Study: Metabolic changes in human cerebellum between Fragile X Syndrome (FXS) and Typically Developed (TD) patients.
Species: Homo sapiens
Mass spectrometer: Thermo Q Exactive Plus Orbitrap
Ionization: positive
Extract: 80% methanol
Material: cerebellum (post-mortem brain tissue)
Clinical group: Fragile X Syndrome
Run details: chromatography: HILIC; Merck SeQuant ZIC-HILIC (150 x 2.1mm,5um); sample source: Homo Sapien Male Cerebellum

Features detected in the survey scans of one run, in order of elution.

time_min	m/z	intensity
4.18	140.071	2.6e4
4.20	137.046	1.6e5
4.20	479.192	7.0e4
4.20	276.134	6.4e4
4.20	357.213	4.3e4
4.20	173.129	3.9e4
4.20	343.197	2.7e4
4.20	336.311	2.7e4
4.20	146.165	2.6e4
4.20	189.117	2.6e4
4.20	198.185	2.5e4
4.20	423.260	2.3e4
4.20	164.136	2.0e4
4.23	251.077	2.0e5
4.23	296.135	8.1e4
4.23	225.196	3.4e4
4.23	74.095	3.2e4
4.23	257.090	2.9e4
4.23	178.053	2.8e4
4.23	169.097	2.8e4
4.23	206.083	2.4e4
4.23	383.229	2.2e4
4.23	153.139	1.8e4
4.25	286.140	1.8e5
4.25	156.077	3.1e4
4.25	147.076	3.1e4
4.25	131.997	3.0e4
4.25	256.175	2.6e4
4.25	328.296	2.4e4
4.25	141.983	2.3e4
4.27	241.116	1.1e5
4.27	331.197	4.3e4
4.27	134.118	4.0e4
4.27	345.144	3.8e4
4.27	274.140	3.4e4
4.27	319.197	3.2e4
4.27	241.180	3.1e4
4.30	143.154	2.0e5
4.30	286.176	6.8e4
4.30	248.160	5.9e4
